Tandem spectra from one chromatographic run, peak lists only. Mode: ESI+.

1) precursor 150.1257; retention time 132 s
peaks <- data.frame(Mz = c(90.9041, 97.9676, 98.0622, 106.0646, 107.0507, 117.0700, 119.0701, 120.0818, 122.0155, 134.0972, 134.9401, 135.1025, 135.1289, 136.1120),
  intensity = c(88, 93, 86, 277, 114, 98, 109, 202, 119, 430, 128, 1000, 198, 177))

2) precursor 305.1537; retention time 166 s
peaks <- data.frame(Mz = c(110.9734, 113.9385, 116.0727, 121.1026, 125.0056, 136.0790, 159.1054, 166.8669, 176.9194, 188.0811, 191.8830, 195.9068, 199.0840, 204.9449, 208.9646, 212.9507, 216.9217, 218.0253, 218.9696, 227.8937, 230.0620, 237.9591, 238.0758, 250.9082, 252.9393, 265.0583, 266.9962, 271.9128, 286.9589, 287.2961, 303.1408, 305.1555),
  intensity = c(118, 76, 127, 133, 96, 104, 94, 90, 80, 145, 141, 129, 125, 116, 96, 69, 177, 82, 104, 133, 78, 57, 86, 73, 69, 33, 102, 96, 131, 120, 122, 1000))

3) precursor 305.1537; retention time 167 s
peaks <- data.frame(Mz = c(110.0734, 119.0506, 120.0777, 122.0594, 123.0773, 124.0042, 124.0441, 136.0419, 138.0923, 152.9507, 156.8916, 156.9490, 159.0880, 174.9029, 185.0557, 194.2003, 195.9097, 202.1143, 211.1367, 220.8704, 242.0909, 242.9122, 244.9263, 250.9083, 261.1331, 261.9409, 263.0727, 268.0641, 268.8793, 272.1231, 278.1443, 285.1045, 292.0214, 298.0206, 302.1197, 305.1546),
  intensity = c(81, 109, 100, 102, 124, 96, 100, 74, 37, 104, 85, 59, 106, 81, 80, 33, 107, 76, 59, 109, 63, 78, 43, 119, 65, 117, 126, 120, 102, 59, 113, 57, 115, 102, 39, 1000))

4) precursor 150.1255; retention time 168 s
peaks <- data.frame(Mz = c(99.0936, 115.0523, 118.0646, 119.0744, 120.0800, 121.0895, 122.0946, 132.0901, 134.0971, 135.1034, 136.1074),
  intensity = c(86, 123, 67, 58, 420, 83, 125, 100, 470, 1000, 184))

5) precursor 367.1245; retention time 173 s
peaks <- data.frame(Mz = c(100.9908, 107.9423, 136.0795, 140.9370, 145.0210, 159.0859, 163.0310, 187.1249, 189.0449, 202.1007, 207.0549, 212.0492, 213.1054, 213.8935, 233.0698, 234.0678, 239.0695, 249.9233, 251.0802, 253.1111, 265.0818, 275.1328, 277.0987, 278.1086, 280.0835, 288.9660, 292.0800, 295.1048, 298.9705, 299.1838, 321.1202, 323.1111, 344.0493, 346.9496, 357.2188, 365.1807),
  intensity = c(225, 324, 178, 156, 222, 189, 204, 156, 396, 164, 356, 182, 171, 255, 1000, 204, 160, 247, 418, 247, 156, 164, 487, 164, 160, 218, 204, 167, 164, 193, 473, 251, 185, 200, 262, 185))

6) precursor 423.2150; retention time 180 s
peaks <- data.frame(Mz = c(120.0889, 134.9189, 136.0702, 146.0625, 154.0928, 162.9192, 178.0442, 186.0946, 201.0412, 212.0376, 214.9922, 215.1371, 216.9255, 233.0276, 238.9465, 241.0894, 244.1304, 246.1902, 262.8831, 291.0606, 292.0971, 300.0244, 300.1210, 309.1172, 317.0900, 317.2069, 317.8843, 321.8995, 338.1609, 347.6766, 363.2665, 380.1484, 380.8355, 384.1400, 389.3258, 423.2210),
  intensity = c(164, 126, 121, 140, 97, 101, 150, 106, 157, 128, 128, 152, 101, 116, 172, 169, 140, 135, 99, 128, 133, 172, 155, 152, 135, 123, 99, 138, 135, 155, 135, 118, 111, 155, 106, 1000))

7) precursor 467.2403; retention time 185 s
peaks <- data.frame(Mz = c(103.0531, 136.0770, 137.0491, 152.0563, 176.9675, 178.0812, 179.9104, 192.0986, 210.0857, 225.0341, 229.1247, 253.0729, 256.1310, 263.0926, 270.9822, 274.1200, 281.1034, 292.0491, 300.9141, 301.1938, 309.9222, 320.9250, 327.9258, 330.8299, 333.3868, 337.2060, 338.9185, 345.1092, 350.0738, 365.1689, 365.7967, 370.1374, 401.8852, 443.1625, 447.1852, 464.2424),
  intensity = c(750, 718, 687, 563, 672, 718, 906, 563, 922, 765, 718, 953, 703, 672, 765, 578, 781, 641, 687, 828, 797, 578, 609, 703, 1000, 844, 547, 922, 891, 656, 641, 609, 703, 672, 641, 859))

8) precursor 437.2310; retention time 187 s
peaks <- data.frame(Mz = c(95.0626, 102.0536, 147.1734, 167.0038, 188.9178, 207.1167, 210.0975, 232.1474, 233.0124, 242.0544, 254.9668, 255.1098, 289.0810, 294.9339, 300.9697, 305.8994, 310.2204, 322.1673, 331.1669, 347.1906, 348.9096, 351.0244, 356.9180, 358.0092, 380.0823, 389.3847, 393.2192, 398.8710, 416.1902, 421.0236, 421.1053, 421.2155, 431.9107, 433.2435, 435.2093, 437.2364),
  intensity = c(49, 39, 23, 51, 56, 36, 31, 41, 24, 60, 47, 27, 36, 34, 38, 45, 35, 33, 41, 39, 24, 34, 36, 45, 64, 43, 28, 28, 34, 48, 36, 42, 40, 29, 26, 1000))

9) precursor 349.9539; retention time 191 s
peaks <- data.frame(Mz = c(99.9793, 124.1197, 131.0517, 136.0608, 159.0804, 160.0829, 160.9917, 171.1414, 176.1002, 189.1162, 191.1317, 195.0197, 201.0015, 207.0535, 215.1496, 224.0172, 224.9701, 226.8590, 237.9976, 238.9978, 239.9965, 240.9964, 254.9952, 255.0174, 256.0196, 257.0781, 262.8732, 264.8656, 266.8650, 270.0363, 283.9234, 296.3366, 299.1147, 347.9634, 348.1737, 349.9568),
  intensity = c(171, 116, 116, 123, 470, 141, 137, 118, 116, 255, 118, 123, 125, 153, 134, 123, 130, 120, 407, 123, 299, 220, 137, 139, 153, 146, 248, 542, 340, 206, 130, 130, 118, 326, 118, 1000))

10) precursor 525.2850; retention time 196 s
peaks <- data.frame(Mz = c(97.0399, 187.1106, 200.1299, 212.0049, 215.1431, 217.1151, 225.0125, 265.0808, 275.0723, 279.0874, 282.0777, 284.1606, 300.1990, 313.9812, 321.2375, 328.3394, 330.1125, 330.9447, 337.1538, 338.0790, 343.1920, 349.8419, 353.8475, 383.1639, 394.9322, 406.0761, 418.4776, 438.9648, 450.1263, 452.7014, 459.1394, 479.8414, 489.1546, 513.2303, 522.3237, 525.2863),
  intensity = c(59, 103, 99, 74, 66, 59, 74, 95, 63, 88, 67, 83, 64, 66, 75, 106, 85, 66, 63, 75, 85, 95, 86, 91, 59, 108, 94, 72, 59, 75, 63, 58, 95, 74, 63, 1000))

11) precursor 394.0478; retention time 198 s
peaks <- data.frame(Mz = c(129.0972, 141.0997, 147.0402, 148.0539, 148.1040, 153.0245, 156.0775, 166.0607, 169.1293, 176.0448, 183.1519, 194.0478, 207.0616, 207.0989, 208.0736, 209.0759, 222.9033, 231.8860, 235.0699, 253.0914, 261.8474, 274.9043, 274.9555, 275.9545, 277.9492, 292.9665, 293.0187, 293.9684, 294.9706, 302.9510, 303.9593, 336.0843, 345.2269, 349.0387, 362.1888, 377.8651),
  intensity = c(120, 120, 115, 135, 161, 125, 130, 130, 143, 350, 138, 141, 125, 128, 343, 235, 133, 153, 179, 128, 125, 146, 639, 197, 115, 1000, 143, 202, 133, 258, 133, 148, 164, 120, 143, 171))

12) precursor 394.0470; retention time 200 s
peaks <- data.frame(Mz = c(107.9669, 109.1010, 140.1440, 155.1170, 158.1457, 166.0840, 176.0421, 180.0731, 189.9995, 193.0459, 200.0825, 204.0629, 205.1247, 206.9072, 208.0729, 209.0714, 213.0498, 216.0231, 220.9120, 239.1152, 269.1178, 274.9580, 277.9487, 292.9667, 293.0053, 297.1008, 302.9395, 309.1761, 312.9987, 315.1749, 328.1995, 333.1213, 341.0356, 348.4184, 350.8932, 375.1391),
  intensity = c(134, 234, 197, 144, 137, 284, 284, 174, 197, 174, 227, 127, 204, 231, 381, 144, 151, 177, 197, 224, 124, 646, 144, 1000, 194, 147, 167, 137, 144, 161, 194, 141, 187, 221, 154, 127))

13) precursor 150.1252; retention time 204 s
peaks <- data.frame(Mz = c(104.0481, 106.0625, 107.0745, 108.0785, 108.0992, 118.0646, 120.0811, 123.0221, 133.0850, 134.0961, 135.1036, 135.9050, 136.1070, 148.1064, 150.1285),
  intensity = c(85, 66, 158, 32, 96, 73, 190, 46, 85, 423, 1000, 70, 232, 80, 123))

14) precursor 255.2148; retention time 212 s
peaks <- data.frame(Mz = c(97.0769, 97.9853, 98.0614, 101.9488, 107.0874, 111.0826, 112.0781, 112.0999, 112.1149, 112.9233, 114.1010, 115.0873, 124.1137, 125.0953, 129.0678, 130.0623, 133.9102, 137.1012, 140.9167, 142.1257, 145.0848, 149.1351, 154.1207, 154.1566, 158.9274, 167.0008, 177.0652, 178.9690, 195.1836, 196.1698, 197.0899, 197.1711, 208.1313, 225.0695, 237.1985, 252.9363),
  intensity = c(187, 141, 260, 134, 136, 131, 126, 153, 165, 121, 1000, 126, 281, 641, 129, 138, 194, 206, 138, 134, 136, 143, 216, 146, 124, 138, 131, 141, 286, 716, 124, 291, 141, 170, 141, 177))

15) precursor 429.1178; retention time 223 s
peaks <- data.frame(Mz = c(136.0724, 146.0817, 148.0026, 160.0878, 161.0903, 173.0950, 174.1003, 187.0459, 187.1092, 188.1167, 189.1237, 190.1246, 222.8868, 233.9368, 253.1142, 256.0292, 293.9127, 304.1579, 315.0447, 319.1794, 324.4036, 331.8915, 333.1823, 334.1855, 336.9650, 345.1797, 348.2057, 349.1586, 367.0350, 369.0548, 369.3034, 383.0757, 412.1011, 415.1044, 427.1247, 429.1220),
  intensity = c(26, 25, 26, 111, 30, 51, 58, 27, 80, 1000, 274, 25, 27, 25, 29, 27, 26, 26, 25, 61, 27, 25, 129, 29, 39, 26, 94, 27, 26, 29, 29, 28, 43, 26, 673, 593))

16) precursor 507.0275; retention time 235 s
peaks <- data.frame(Mz = c(121.0962, 136.0049, 136.9768, 140.0356, 141.1021, 160.9662, 173.1232, 174.1038, 189.1254, 194.9389, 223.9961, 237.9870, 249.1556, 252.0131, 255.0107, 267.0193, 268.0219, 297.0047, 302.9541, 304.9041, 339.0024, 339.8568, 358.9655, 378.8680, 383.0360, 407.0761, 411.0934, 413.1053, 436.8250, 445.2425, 482.3393, 486.2021, 493.9872, 505.0373, 505.1461, 507.0320),
  intensity = c(87, 113, 92, 85, 113, 87, 113, 130, 107, 92, 121, 109, 109, 90, 126, 117, 235, 102, 85, 92, 89, 102, 96, 107, 87, 98, 105, 115, 109, 90, 96, 87, 102, 651, 87, 1000))

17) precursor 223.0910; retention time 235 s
peaks <- data.frame(Mz = c(96.0760, 101.9502, 104.0473, 117.0484, 118.9464, 125.0569, 131.0598, 132.0689, 133.0754, 134.0761, 136.0699, 140.9532, 144.0695, 145.0830, 146.0700, 147.0774, 151.0052, 151.0688, 152.0755, 152.9476, 157.0738, 158.0799, 159.0842, 160.0914, 166.0865, 173.0908, 174.1011, 178.0226, 188.1119, 188.9722, 189.1167, 197.0257, 200.0430, 200.1049, 209.9794, 213.0556),
  intensity = c(147, 1000, 131, 199, 125, 193, 128, 240, 158, 150, 134, 155, 322, 207, 311, 270, 142, 215, 172, 147, 147, 338, 161, 278, 169, 283, 382, 177, 183, 180, 256, 172, 180, 155, 161, 134))

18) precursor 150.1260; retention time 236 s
peaks <- data.frame(Mz = c(90.9024, 93.0687, 95.0703, 108.0787, 108.9058, 114.9650, 115.0535, 119.0681, 120.0803, 121.0853, 122.0970, 123.9933, 132.0880, 134.0973, 134.9487, 135.1032, 136.1060, 137.0584, 148.1091, 150.1260),
  intensity = c(52, 33, 88, 49, 38, 45, 82, 52, 65, 29, 44, 40, 36, 354, 61, 1000, 36, 24, 30, 234))

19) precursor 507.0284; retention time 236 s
peaks <- data.frame(Mz = c(140.0405, 188.1165, 199.0845, 201.1199, 222.0762, 229.1157, 231.1748, 250.1087, 252.0007, 260.2017, 267.0228, 267.0846, 268.0254, 268.9417, 272.8660, 321.1211, 352.4087, 378.1057, 402.1525, 413.0896, 420.2231, 422.8505, 428.1298, 435.9772, 443.1541, 445.2303, 455.0220, 455.8885, 461.9810, 489.2969, 489.9883, 491.3329, 495.0278, 505.0277, 505.2288, 507.0340),
  intensity = c(105, 120, 97, 97, 91, 87, 115, 134, 91, 78, 194, 66, 128, 91, 126, 91, 95, 95, 80, 91, 82, 109, 134, 95, 70, 80, 85, 136, 93, 72, 76, 76, 82, 557, 82, 1000))

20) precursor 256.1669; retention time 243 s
peaks <- data.frame(Mz = c(67.9914, 123.0198, 123.0794, 125.0589, 140.9152, 151.0514, 152.0593, 155.0671, 158.9272, 165.0697, 166.0782, 167.0835, 167.9948, 168.0842, 168.9557, 169.0980, 182.0813, 210.8849, 225.1111, 236.9439, 238.9947),
  intensity = c(110, 153, 65, 110, 248, 175, 486, 135, 93, 328, 163, 1000, 138, 163, 93, 100, 88, 95, 143, 123, 153))

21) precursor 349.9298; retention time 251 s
peaks <- data.frame(Mz = c(109.0656, 119.0875, 123.0862, 170.1013, 206.0807, 206.9272, 211.9673, 213.0730, 226.9725, 226.9952, 227.9961, 229.0021, 231.9073, 236.0781, 236.9718, 251.9915, 252.9997, 253.9858, 254.9376, 264.0486, 275.9052, 285.9554, 291.1346, 305.0917, 305.9133, 307.9104, 308.9208, 309.9132, 318.2314, 318.9138, 323.9408, 330.9127, 331.1372, 347.9414, 348.2771, 348.3031),
  intensity = c(437, 377, 318, 411, 497, 404, 364, 464, 377, 424, 318, 437, 351, 331, 430, 424, 324, 411, 311, 324, 377, 305, 265, 331, 331, 1000, 285, 510, 358, 278, 397, 311, 364, 464, 278, 351))

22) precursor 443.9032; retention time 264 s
peaks <- data.frame(Mz = c(117.0578, 119.0723, 121.0666, 133.0489, 140.1675, 143.0568, 147.0724, 148.0750, 167.0574, 177.9110, 232.9432, 245.9773, 246.9605, 247.9671, 259.9571, 260.9573, 273.9738, 274.9783, 275.2082, 275.9785, 276.9822, 287.1784, 289.0059, 298.9650, 299.9729, 300.9688, 302.8779, 309.9533, 315.9924, 317.0083, 361.0197, 384.8455, 388.8146, 401.8860, 402.8893, 443.9055),
  intensity = c(96, 107, 98, 151, 91, 87, 120, 95, 103, 88, 95, 88, 141, 376, 314, 153, 155, 1000, 87, 131, 88, 112, 87, 193, 166, 103, 96, 102, 115, 121, 93, 143, 87, 882, 113, 339))

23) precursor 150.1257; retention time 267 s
peaks <- data.frame(Mz = c(91.0561, 93.0668, 94.0639, 103.0571, 105.0713, 106.0698, 116.9279, 120.0808, 121.0860, 123.0974, 132.9609, 134.0955, 135.1038, 136.1049, 148.1139, 150.1270),
  intensity = c(27, 22, 38, 20, 34, 33, 28, 146, 39, 24, 35, 404, 1000, 110, 38, 148))

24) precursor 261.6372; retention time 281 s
peaks <- data.frame(Mz = c(105.0749, 125.0413, 131.0834, 136.1163, 147.1166, 149.9651, 161.0722, 172.0614, 185.1315, 196.2024, 200.0148, 200.0851, 203.1768, 205.0940, 206.1120, 209.8835, 214.0064, 216.1020, 222.1471, 225.1054, 230.1618, 240.1194, 253.1421),
  intensity = c(771, 919, 865, 852, 716, 824, 757, 933, 757, 703, 852, 838, 676, 986, 892, 1000, 892, 838, 838, 798, 730, 676, 974))

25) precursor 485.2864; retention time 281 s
peaks <- data.frame(Mz = c(98.9866, 140.0615, 150.0894, 159.1181, 215.1346, 227.1388, 238.1282, 283.2458, 304.1875, 307.2542, 319.2365, 330.1708, 332.8850, 337.2523, 338.2566, 341.0747, 363.1555, 412.2836, 412.3615, 413.2858, 414.2947, 415.2993, 430.2965, 431.2977, 432.2992, 446.6712, 448.3009, 449.2827, 449.3112, 465.1942, 466.3189, 467.2740, 470.2814, 476.3478, 483.2107, 485.2903),
  intensity = c(29, 34, 33, 35, 54, 50, 36, 29, 51, 32, 79, 36, 30, 300, 77, 33, 30, 1000, 30, 276, 74, 32, 354, 154, 57, 33, 73, 32, 29, 39, 58, 33, 99, 32, 42, 40))

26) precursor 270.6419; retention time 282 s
peaks <- data.frame(Mz = c(91.0541, 105.0699, 107.0866, 113.9860, 120.0951, 149.1595, 163.1119, 165.0570, 204.1216, 218.8608, 226.1177, 227.1434, 244.1294, 253.1319),
  intensity = c(275, 550, 427, 576, 282, 267, 282, 279, 275, 302, 466, 267, 691, 1000))

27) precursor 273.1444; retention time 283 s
peaks <- data.frame(Mz = c(106.0728, 107.0851, 113.9840, 114.9905, 119.0863, 133.0970, 154.9892, 158.9274, 171.0709, 174.1536, 175.0774, 185.1045, 191.0158, 200.0462, 211.1136, 222.1353, 231.1356, 234.1434, 236.1239, 239.1336, 244.1300, 252.7434, 271.1877),
  intensity = c(413, 629, 611, 395, 593, 455, 407, 413, 377, 371, 395, 371, 395, 383, 413, 395, 401, 383, 473, 467, 1000, 389, 413))

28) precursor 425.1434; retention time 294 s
peaks <- data.frame(Mz = c(89.1162, 115.9508, 123.0355, 142.9427, 170.0632, 172.0877, 177.0866, 180.9872, 183.0714, 191.0325, 193.0569, 200.9590, 202.0863, 217.1157, 224.0647, 225.0685, 232.9361, 236.0752, 242.0793, 243.0770, 249.0019, 251.1736, 264.9713, 268.1752, 276.0179, 287.0269, 299.1937, 312.8968, 317.2135, 333.0851, 341.2379, 342.1086, 347.8839, 354.8375, 360.1097, 408.2135),
  intensity = c(141, 147, 154, 147, 135, 196, 135, 163, 157, 240, 160, 125, 128, 157, 1000, 298, 131, 189, 234, 141, 154, 253, 163, 189, 205, 122, 157, 176, 138, 141, 160, 324, 186, 308, 417, 147))

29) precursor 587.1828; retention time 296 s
peaks <- data.frame(Mz = c(100.1145, 107.9689, 165.0442, 179.1075, 231.1320, 232.1134, 261.1202, 289.1784, 300.9067, 314.0980, 327.1437, 334.8997, 342.9013, 364.2333, 384.2209, 404.9865, 405.9403, 407.2405, 414.8544, 429.2005, 452.0714, 457.1762, 469.0869, 474.3214, 487.1853, 501.1342, 514.1617, 527.2529, 532.8428, 539.1876, 554.1099, 565.2354, 566.8547, 568.2440, 572.1789, 587.1862),
  intensity = c(79, 92, 84, 63, 77, 106, 74, 75, 74, 75, 72, 116, 108, 67, 77, 72, 79, 101, 74, 86, 67, 77, 70, 67, 82, 98, 110, 77, 96, 75, 75, 77, 77, 81, 87, 1000))

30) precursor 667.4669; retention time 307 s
peaks <- data.frame(Mz = c(107.9692, 147.1154, 174.0621, 185.0967, 219.0969, 299.1425, 324.1421, 337.2647, 392.8679, 395.9389, 408.1939, 408.8134, 427.2124, 459.0601, 463.9341, 494.8423, 494.8777, 499.2304, 500.0668, 510.0766, 515.2497, 524.8395, 531.3063, 539.3091, 544.7905, 568.3260, 578.2709, 587.8050, 588.2152, 603.8407, 621.3020, 658.1347, 663.8654, 664.4399, 664.4758, 667.4753),
  intensity = c(181, 165, 161, 113, 161, 129, 210, 148, 203, 90, 184, 161, 139, 148, 190, 97, 129, 119, 106, 103, 123, 129, 106, 168, 161, 94, 129, 87, 129, 87, 97, 106, 155, 119, 87, 1000))

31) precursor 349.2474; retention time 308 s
peaks <- data.frame(Mz = c(100.1097, 120.9540, 130.0898, 135.1199, 136.9234, 146.1182, 149.0577, 153.0494, 154.9313, 157.0977, 175.1481, 187.1100, 190.9116, 195.0642, 203.1459, 213.0907, 242.8786, 251.0192, 259.1595, 261.1175, 263.1281, 279.0684, 287.1789, 289.1654, 291.1792, 305.2069, 307.0789, 309.2149, 323.9162, 324.9271, 325.1007, 331.2009, 331.2790, 333.2016, 334.2164, 347.2195),
  intensity = c(395, 500, 508, 492, 323, 1000, 314, 492, 411, 443, 363, 540, 355, 387, 363, 419, 347, 524, 419, 419, 379, 387, 306, 516, 347, 331, 411, 379, 395, 347, 807, 508, 355, 693, 371, 758))

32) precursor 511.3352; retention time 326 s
peaks <- data.frame(Mz = c(133.1056, 172.1296, 173.0735, 197.1153, 216.1842, 220.9507, 238.9523, 241.1818, 246.1055, 258.1128, 265.1853, 279.1215, 295.1653, 297.1148, 306.9651, 335.2135, 343.1451, 358.1858, 375.1934, 377.1002, 377.1466, 391.9135, 409.2317, 429.2177, 430.8025, 441.2248, 441.2666, 441.9776, 443.2253, 445.0750, 468.3552, 468.8076, 470.1875, 479.2109, 509.2944, 509.7975),
  intensity = c(710, 710, 565, 768, 594, 724, 884, 609, 1000, 623, 841, 913, 652, 652, 551, 783, 696, 797, 884, 551, 594, 580, 696, 478, 565, 580, 681, 768, 507, 594, 609, 855, 507, 551, 739, 681))

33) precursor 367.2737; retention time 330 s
peaks <- data.frame(Mz = c(109.0700, 109.0907, 137.0585, 137.0958, 152.0809, 154.9387, 156.0331, 166.1560, 171.1128, 176.9649, 180.0680, 185.9370, 197.2001, 198.2045, 199.1576, 211.0850, 222.0526, 243.0212, 256.0992, 257.1544, 265.1302, 266.2559, 270.1737, 279.1980, 281.2571, 282.1220, 282.2614, 283.2214, 283.2564, 284.2300, 293.0533, 306.2543, 309.1379, 349.1473, 357.1583, 367.2744),
  intensity = c(71, 67, 74, 111, 79, 82, 82, 70, 86, 88, 61, 77, 669, 175, 50, 61, 111, 88, 86, 105, 73, 58, 67, 44, 1000, 94, 285, 74, 38, 82, 130, 56, 73, 55, 56, 79))

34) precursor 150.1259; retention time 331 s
peaks <- data.frame(Mz = c(84.0156, 92.0577, 94.0639, 97.0676, 105.0586, 106.0660, 107.0723, 108.0837, 119.0702, 120.0817, 121.0837, 122.0935, 124.0721, 132.0811, 133.0986, 134.0962, 135.1032, 136.1066, 137.1073, 137.1795, 138.0878, 148.1114, 150.1277),
  intensity = c(23, 40, 26, 35, 25, 57, 78, 32, 43, 230, 63, 29, 29, 25, 26, 399, 1000, 63, 26, 25, 27, 25, 138))

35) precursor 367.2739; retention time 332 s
peaks <- data.frame(Mz = c(77.0470, 107.0868, 108.0807, 125.0948, 133.1009, 157.0988, 160.9789, 161.0142, 162.0488, 164.1125, 169.1243, 179.9076, 194.1229, 197.1997, 198.2056, 199.7701, 202.1060, 242.1345, 259.1079, 264.1393, 267.1527, 276.1533, 276.9774, 281.2597, 282.2607, 283.2178, 288.0899, 302.8572, 306.2676, 307.2300, 307.6941, 317.1567, 321.1290, 349.1581, 365.3018, 365.3398),
  intensity = c(102, 127, 112, 132, 132, 102, 150, 152, 109, 79, 183, 112, 79, 952, 409, 99, 102, 152, 190, 117, 76, 162, 122, 1000, 292, 112, 102, 142, 104, 112, 129, 104, 157, 155, 94, 152))

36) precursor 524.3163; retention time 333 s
peaks <- data.frame(Mz = c(104.1082, 107.9649, 109.0262, 124.9991, 132.1007, 180.0331, 184.0717, 199.0394, 223.9872, 225.0637, 242.9248, 255.1348, 266.1387, 277.1795, 293.1689, 304.2719, 307.2055, 313.1818, 339.9118, 397.2025, 404.2710, 419.0323, 422.2896, 425.2764, 445.9231, 451.4710, 464.2997, 465.2963, 465.3618, 465.8300, 466.3027, 467.3001, 490.8517, 522.2884, 522.3930, 524.3201),
  intensity = c(267, 148, 127, 127, 140, 148, 140, 130, 107, 132, 137, 155, 117, 115, 145, 117, 176, 120, 171, 109, 338, 107, 130, 122, 158, 122, 1000, 550, 160, 120, 115, 117, 173, 150, 112, 468))

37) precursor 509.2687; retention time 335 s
peaks <- data.frame(Mz = c(124.9365, 135.0546, 166.0092, 179.1125, 212.0888, 219.1343, 237.1092, 249.1236, 263.1594, 264.1289, 271.0796, 285.1107, 299.2307, 299.8886, 305.2092, 310.1278, 320.6887, 321.0951, 326.8732, 327.1287, 339.0786, 349.0047, 355.1927, 356.9352, 364.2137, 370.8640, 385.8721, 397.0389, 399.2429, 408.0836, 420.8257, 422.8163, 441.8045, 507.2197, 507.2959, 509.2687),
  intensity = c(110, 150, 141, 150, 110, 144, 181, 119, 158, 113, 184, 102, 184, 141, 184, 158, 136, 150, 119, 116, 121, 158, 153, 153, 203, 130, 153, 113, 164, 121, 107, 121, 161, 169, 107, 1000))

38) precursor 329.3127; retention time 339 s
peaks <- data.frame(Mz = c(95.0839, 109.1008, 123.1195, 124.9881, 132.9954, 135.0528, 137.1261, 145.0635, 149.0528, 151.0005, 178.9880, 195.0253, 200.0405, 211.2031, 218.0758, 221.9666, 229.1157, 234.9331, 263.0635, 263.2153, 266.9513, 267.0066, 267.1074, 268.2629, 268.8276, 268.8700, 269.2662, 270.2669, 270.7497, 270.8938, 271.1494, 272.8036, 288.0226, 293.1522, 312.1546, 325.1675),
  intensity = c(58, 36, 75, 55, 63, 66, 28, 51, 55, 58, 57, 48, 88, 162, 62, 75, 66, 58, 55, 45, 36, 40, 32, 1000, 24, 26, 481, 103, 31, 32, 28, 44, 48, 49, 59, 62))

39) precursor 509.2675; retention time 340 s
peaks <- data.frame(Mz = c(99.0265, 115.0847, 161.1282, 164.0847, 188.9152, 254.1730, 255.1385, 267.1565, 275.1989, 288.9254, 308.9073, 309.1348, 323.1505, 337.0091, 337.8683, 344.3005, 345.2375, 349.1365, 354.9056, 370.1455, 373.0805, 373.1805, 383.3214, 386.1750, 389.1767, 392.7419, 393.2272, 401.9416, 429.3008, 439.8594, 462.2341, 474.4789, 506.2724, 507.2446, 507.2956, 509.2730),
  intensity = c(63, 74, 88, 87, 71, 71, 103, 63, 77, 104, 63, 74, 56, 66, 109, 83, 83, 61, 120, 67, 83, 69, 90, 58, 106, 74, 58, 88, 87, 80, 58, 56, 95, 79, 66, 1000))

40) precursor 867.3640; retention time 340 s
peaks <- data.frame(Mz = c(109.1033, 134.9998, 159.9682, 244.9396, 309.1628, 311.9299, 407.1614, 420.8972, 437.1911, 437.2712, 438.1874, 449.2167, 451.2564, 452.2462, 453.1678, 453.2450, 454.1702, 454.2347, 455.1714, 456.1695, 456.2164, 457.2457, 503.3301, 509.2142, 526.2450, 723.2992, 737.8499, 829.5609),
  intensity = c(24, 29, 23, 32, 24, 23, 24, 30, 67, 23, 25, 27, 24, 25, 1000, 27, 334, 21, 104, 41, 27, 29, 20, 22, 33, 29, 24, 23))

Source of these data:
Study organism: Scleractinia
Mass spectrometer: maXis
Preparation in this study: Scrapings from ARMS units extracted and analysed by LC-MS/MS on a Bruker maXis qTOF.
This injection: setting: coral reef with pH gradient, Papua New Guinea; material: ARMS unit scrapings; method: maXis qTOF LC-MS
Dataset: Papua New Guinea pH gradient ARMS
Keywords: marine, coral, ARMS
MassIVE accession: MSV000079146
